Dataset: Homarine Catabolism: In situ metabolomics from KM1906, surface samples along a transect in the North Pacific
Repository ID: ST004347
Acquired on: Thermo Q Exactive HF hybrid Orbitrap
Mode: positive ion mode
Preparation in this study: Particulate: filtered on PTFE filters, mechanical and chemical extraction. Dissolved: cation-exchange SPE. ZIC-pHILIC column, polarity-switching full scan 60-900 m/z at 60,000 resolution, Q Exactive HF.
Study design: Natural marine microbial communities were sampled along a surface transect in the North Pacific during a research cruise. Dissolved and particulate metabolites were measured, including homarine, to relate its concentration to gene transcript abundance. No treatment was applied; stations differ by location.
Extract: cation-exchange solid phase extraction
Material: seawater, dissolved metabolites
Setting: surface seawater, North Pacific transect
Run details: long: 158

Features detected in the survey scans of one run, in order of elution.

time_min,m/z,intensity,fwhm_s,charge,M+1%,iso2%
20.77,236.898,1.5e4,51,-,-,-
20.79,620.846,1.8e4,36,-,-,-
20.79,277.958,1.8e4,73,-,-,-
20.80,108.045,1.8e4,67,-,-,-
20.80,128.082,1.6e4,10,-,-,-
20.82,157.122,1.7e4,11,-,-,-
20.82,299.943,1.6e4,37,-,-,-
20.83,143.107,1.8e4,47,-,-,-
20.83,188.948,1.7e4,24,-,-,-
20.83,123.081,1.6e4,7,-,-,-
20.85,159.065,1.7e4,25,-,-,-
20.87,344.893,2.0e4,75,-,-,-
20.87,239.932,1.5e4,25,-,-,-
20.88,100.040,1.6e4,40,-,-,-
20.90,197.017,6.3e4,160,-,-,-
20.90,233.968,3.5e4,127,-,-,-
20.90,379.901,1.8e4,58,-,-,-
20.90,334.961,1.8e4,83,-,-,-
20.90,227.239,1.6e4,7,-,-,-
20.90,159.027,1.5e4,7,-,-,-
20.91,140.959,4.5e4,87,-,-,-
20.91,171.960,1.8e4,18,-,-,-
20.91,111.081,1.8e4,18,-,-,-
20.91,128.093,1.5e4,84,-,-,-
20.93,136.950,6.4e4,120,-,-,-
20.93,496.872,2.9e4,72,-,-,-
20.94,407.933,1.6e4,29,-,-,-
20.94,322.867,1.5e4,20,-,-,-
20.96,453.881,3.1e4,137,-,-,-
20.96,430.899,1.6e4,18,-,-,-
20.99,440.876,2.1e4,64,-,-,-
20.99,186.149,1.8e4,19,-,-,-
20.99,347.967,1.7e4,12,-,-,-
20.99,101.035,1.6e4,23,-,-,-
21.01,502.880,1.8e4,61,-,-,-
21.01,180.940,1.6e4,7,-,-,-
21.05,506.852,1.7e4,18,-,-,-
21.07,419.893,2.1e4,89,-,-,-
21.07,213.278,1.9e4,105,-,-,-
21.07,94.046,1.6e4,26,-,-,-
21.07,187.945,1.5e4,16,-,-,-
21.08,142.996,3.2e4,52,-,-,-
21.10,257.968,2.6e4,38,-,-,-
21.11,251.978,2.3e4,72,-,-,-
21.11,151.097,1.6e4,62,-,-,-
21.13,227.239,1.7e4,21,-,-,-
21.14,221.017,3.2e4,128,-,-,-
21.14,447.926,2.6e4,28,-,-,-
21.14,210.196,1.8e4,17,-,-,-
21.16,141.091,2.3e4,36,-,-,-
21.16,313.996,1.7e4,39,-,-,-
21.16,148.112,1.6e4,35,-,-,-
21.18,438.842,5.9e4,85,-,-,-
21.18,136.950,5.8e4,7,-,-,-
21.18,414.837,2.3e4,26,-,-,-
21.18,233.122,2.2e4,7,-,-,-
21.18,70.041,1.7e4,34,-,-,-
21.18,102.055,1.7e4,29,-,-,-
21.18,358.842,1.6e4,15,-,-,-
21.18,210.930,1.5e4,36,-,-,-
21.19,454.878,2.4e4,30,-,-,-
21.19,462.147,1.7e4,24,-,-,-
21.19,185.941,1.6e4,21,-,-,-
21.19,101.080,1.6e4,25,-,-,-
21.19,125.082,1.6e4,31,-,-,-
21.21,183.940,1.9e4,21,-,-,-
21.21,352.937,1.5e4,47,-,-,-
21.22,336.860,3.4e4,25,-,-,-
21.22,182.940,1.7e4,8,-,-,-
21.24,82.014,1.5e4,26,-,-,-
21.25,516.820,2.0e4,60,-,-,-
21.25,71.050,1.8e4,30,-,-,-
21.25,100.040,1.7e4,30,-,-,-
21.25,492.324,1.5e4,13,-,-,-
21.27,185.117,1.8e4,8,-,-,-
21.28,259.916,2.8e4,24,-,-,-
21.28,222.966,2.3e4,19,-,-,-
21.28,277.958,1.7e4,32,-,-,-
21.28,109.076,1.6e4,17,-,-,-
21.28,236.898,1.5e4,41,-,-,-
21.30,181.939,4.9e4,21,-,-,-
21.30,116.002,4.5e4,230,-,-,-
21.30,169.122,2.4e4,95,-,-,-
21.30,155.107,1.9e4,56,-,-,-
21.30,156.138,1.8e4,14,-,-,-
21.32,544.806,2.0e4,9,-,-,-
21.33,318.939,2.5e4,20,-,-,-
21.33,159.157,2.0e4,82,-,-,-
21.33,230.175,1.7e4,36,-,-,-
21.35,174.001,2.3e4,40,-,-,-
21.35,212.165,1.6e4,27,-,-,-
21.36,473.114,1.5e4,7,-,-,-
21.38,124.041,3.4e4,11,-,-,-
21.39,300.924,1.5e4,27,-,-,-
21.39,334.090,1.5e4,21,-,-,-
21.39,211.062,1.5e4,27,-,-,-
21.41,274.994,3.7e4,48,-,-,-
21.44,198.001,6.4e4,150,-,-,-
21.44,468.854,1.6e4,14,-,-,-
21.46,273.960,3.9e4,103,-,-,-
